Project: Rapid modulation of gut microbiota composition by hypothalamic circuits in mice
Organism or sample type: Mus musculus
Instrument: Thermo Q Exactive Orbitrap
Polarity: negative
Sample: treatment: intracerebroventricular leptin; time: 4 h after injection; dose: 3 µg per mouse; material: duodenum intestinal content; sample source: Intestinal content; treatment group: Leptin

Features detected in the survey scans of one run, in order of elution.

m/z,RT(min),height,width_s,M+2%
282.0664,4.57,1.2e5,16,-
143.0361,4.57,1.1e5,29,-
211.0828,4.57,9.8e4,23,-
156.0313,4.57,9.3e4,13,-
721.5036,4.57,7.9e4,26,-
203.0197,4.57,7.3e4,16,-
325.1844,4.57,5.7e4,49,-
79.9566,4.57,3.2e4,56,-
226.0360,4.62,2.3e5,16,-
91.0274,4.62,1.5e5,33,-
84.9912,4.62,1.3e5,82,-
84.0096,4.62,1.0e5,59,-
290.0812,4.62,1.0e5,20,-
351.1159,4.62,8.8e4,26,-
330.0241,4.62,7.9e4,56,-
234.0080,4.62,6.4e4,19,-
165.0777,4.62,6.3e4,23,-
735.5194,4.62,5.7e4,26,-
733.5044,4.62,4.9e4,19,-
90.9857,4.62,3.5e4,69,-
131.0362,4.68,6.1e5,26,-
239.0775,4.68,3.9e5,20,-
245.9841,4.68,3.3e5,39,-
263.0381,4.68,2.8e5,23,-
113.0257,4.68,2.8e5,13,-
228.9825,4.68,2.2e5,134,-
276.9886,4.68,2.2e5,16,-
278.9858,4.68,1.5e5,16,-
499.2730,4.68,1.1e5,29,-
296.0810,4.68,9.9e4,33,-
165.0315,4.68,8.5e4,75,-
110.0009,4.68,7.5e4,52,-
101.0254,4.68,7.4e4,39,-
183.0557,4.68,6.4e4,92,-
151.9998,4.68,5.0e4,46,-
396.0909,4.68,4.4e4,13,-
308.0812,4.68,4.3e4,20,-
162.0319,4.68,4.2e4,69,-
91.0191,4.68,3.1e4,59,-
161.0111,4.68,3.1e4,56,-
